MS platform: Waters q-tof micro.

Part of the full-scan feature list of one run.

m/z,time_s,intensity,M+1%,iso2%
802.536,217,2.0e4,-,-
882.601,217,1.7e4,53,17
780.554,218,4.4e5,47,13
730.538,218,1.5e6,42,10
752.521,219,7.6e4,43,-
768.495,219,2.2e4,41,-
788.525,222,2.0e4,47,-
792.554,223,2.0e4,60,-
861.549,223,1.3e4,51,-
601.519,224,2.9e4,46,11
806.569,224,3.7e5,49,14
828.552,224,2.2e4,51,-
818.568,224,2.9e4,54,17
832.585,225,6.9e4,54,17
814.540,225,1.2e4,53,-
756.554,225,8.2e5,44,12
692.522,225,1.4e4,41,17
778.537,226,5.0e4,46,-
794.512,226,1.5e4,46,23
677.559,226,4.3e4,42,11
738.508,226,1.9e4,55,-
688.493,227,1.2e4,40,-
802.536,227,2.1e4,50,-
882.602,230,3.8e4,57,19
711.542,231,3.1e4,40,-
689.560,232,3.8e5,41,10
692.524,232,1.4e5,40,10
856.587,232,2.1e4,55,-
627.536,232,3.6e4,47,13
887.566,232,1.8e4,52,20
858.601,233,2.8e4,54,18
782.571,233,4.6e5,46,-
613.521,233,1.4e4,38,9
804.553,233,3.7e4,46,-
768.555,234,5.5e4,47,16
718.540,234,3.5e5,41,11
740.523,235,2.9e4,48,18
664.529,235,1.3e5,41,10
686.511,235,1.2e4,38,-
738.509,236,3.0e4,50,-
715.574,236,1.1e4,40,-
794.571,236,9.2e4,49,14
820.585,236,2.5e4,52,19
767.542,236,1.3e4,-,-
744.555,236,3.5e5,44,12
740.552,236,2.5e4,46,-
1199.777,236,1.6e4,-,-
1194.820,237,1.9e5,82,34
703.576,237,9.3e4,46,11
764.526,237,5.7e4,50,-
766.565,238,4.4e4,45,-
691.548,238,2.2e4,28,-
840.557,239,2.0e4,52,19
716.561,240,3.4e4,41,-
651.537,240,3.1e4,44,-
714.521,240,2.1e4,-,-
911.566,240,1.5e4,62,-
369.353,240,3.3e4,29,-
933.548,240,1.4e4,57,-
741.530,240,1.2e4,31,-
828.554,240,9.9e4,52,29
854.569,240,5.4e4,57,18
844.528,240,1.7e4,58,48
806.571,240,1.8e6,49,-
806.859,240,1.9e4,-,-
791.559,241,1.4e4,-,-
764.555,241,4.1e4,49,-
858.603,242,8.2e4,57,17
730.540,242,3.4e5,43,-
884.619,242,3.3e4,58,18
870.546,242,1.4e4,60,-
832.587,242,1.1e6,50,14
653.551,242,2.3e4,47,14
752.525,242,2.3e4,-,-
601.520,243,2.3e4,45,12
913.580,243,1.3e4,55,18
722.514,243,1.3e4,49,-
770.571,244,1.6e5,47,14
627.536,244,8.3e4,48,12
887.567,244,3.7e4,50,17
904.594,244,2.0e4,57,-
793.572,244,1.3e4,-,-
702.517,245,1.2e4,-,-
691.574,246,2.8e4,40,10
764.535,246,1.9e4,-,-
742.571,246,1.3e4,49,-
836.545,247,3.5e4,-,-
734.511,247,1.3e4,48,-
837.549,247,3.5e4,43,13
577.520,248,6.2e4,-,-
766.571,248,1.4e5,46,13
754.538,248,1.4e4,44,-
792.576,248,5.1e4,40,-
578.522,249,2.6e4,-,-
790.539,249,1.6e5,51,-
764.523,249,1.4e5,50,-
603.535,249,5.7e4,45,12
728.522,249,2.8e4,40,-
863.567,249,2.0e4,54,18
913.582,249,1.2e4,53,20
